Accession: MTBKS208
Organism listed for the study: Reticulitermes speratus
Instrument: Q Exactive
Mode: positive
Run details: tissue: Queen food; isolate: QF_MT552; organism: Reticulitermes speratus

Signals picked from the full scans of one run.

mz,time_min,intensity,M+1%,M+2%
316.987,9.89,4.6e4,-,-
370.332,9.92,5.5e4,-,-
372.347,9.95,1.7e5,-,-
304.306,9.95,1.7e5,-,-
528.279,9.95,4.5e4,-,-
373.295,9.99,1.9e5,-,-
304.193,9.99,1.2e5,20,-
509.247,9.99,9.9e4,-,-
304.313,9.99,9.4e4,-,-
395.277,10.02,7.6e4,-,-
287.237,10.02,6.2e4,-,-
252.217,10.02,4.4e4,-,-
404.816,10.06,1.8e5,-,-
420.259,10.06,1.8e5,-,-
425.215,10.06,8.0e4,-,-
342.967,10.06,6.3e4,-,-
566.317,10.06,4.7e4,-,-
329.159,10.06,4.7e4,-,-
375.310,10.10,1.9e5,-,-
392.337,10.10,1.6e5,-,-
300.290,10.10,1.3e5,-,-
397.293,10.10,7.7e4,-,-
282.279,10.10,5.4e4,-,-
482.260,10.13,4.3e4,-,-
488.088,10.16,4.7e4,-,-
370.332,10.26,5.4e4,-,-
280.264,10.29,2.5e5,-,-
263.237,10.29,5.1e4,-,-
550.218,10.33,4.4e4,-,-
404.816,10.37,2.3e5,-,-
318.943,10.37,1.8e5,-,-
411.251,10.37,1.6e5,31,-
347.946,10.37,1.4e5,-,-
361.994,10.37,1.4e5,-,-
358.995,10.37,1.2e5,-,-
468.845,10.37,9.4e4,-,-
243.043,10.37,7.3e4,-,-
327.919,10.37,7.0e4,-,-
426.206,10.37,6.1e4,-,-
305.233,10.37,5.2e4,-,-
457.246,10.37,5.0e4,-,-
388.196,10.37,4.3e4,-,-
330.915,10.41,8.9e4,-,-
490.265,10.41,5.3e4,-,-
304.199,10.41,5.2e4,-,-
238.050,10.41,4.2e4,-,-
550.875,10.44,4.2e4,-,-
339.289,10.50,2.9e5,26,-
265.253,10.50,2.4e5,-,-
304.299,10.50,1.1e5,-,-
413.267,10.50,9.3e4,-,-
428.222,10.50,6.9e4,-,-
304.282,10.50,5.0e4,-,-
314.944,10.50,4.4e4,-,-
513.843,10.54,1.5e5,-,-
630.771,10.54,9.4e4,-,-
531.853,10.54,6.5e4,-,-
459.262,10.54,5.2e4,-,-
320.944,10.54,5.1e4,-,-
255.944,10.54,5.0e4,-,-
388.342,10.54,5.0e4,-,-
393.066,10.57,8.8e4,-,-
287.238,10.57,6.5e4,-,-
318.887,10.65,5.8e4,-,-
375.862,10.65,5.4e4,-,-
439.892,10.65,4.2e4,-,-
271.916,10.68,1.2e5,-,-
359.947,10.72,1.3e5,-,-
308.294,10.75,8.9e4,-,-
330.337,10.75,5.3e4,-,-
415.342,10.75,4.7e4,-,-
297.243,10.78,8.0e4,-,-
446.238,10.78,5.6e4,-,-
304.304,10.82,1.1e5,-,-
443.260,10.82,6.1e4,-,-
300.025,10.82,5.5e4,-,-
305.055,10.82,4.8e4,-,-
533.843,10.82,4.3e4,-,-
411.251,10.85,2.8e5,23,-
404.337,10.85,1.2e5,-,-
426.207,10.85,1.0e5,-,-
281.247,10.85,8.4e4,-,-
457.247,10.85,7.7e4,-,-
253.253,10.85,4.7e4,-,-
430.243,10.85,4.3e4,-,-
316.284,10.89,7.6e4,-,-
296.258,10.89,5.9e4,-,-
287.205,10.92,7.2e4,-,-
279.232,10.92,6.3e4,-,-
533.341,10.95,9.2e4,-,-
564.359,10.95,8.2e4,-,-
397.331,10.95,7.9e4,-,-
357.236,10.95,6.5e4,-,-
296.965,10.99,4.8e4,-,-
449.814,10.99,4.6e4,-,-
508.276,10.99,4.4e4,-,-
324.202,10.99,4.2e4,-,-
312.943,11.03,1.7e5,-,-
413.267,11.03,1.6e5,28,-
330.915,11.03,8.0e4,-,-
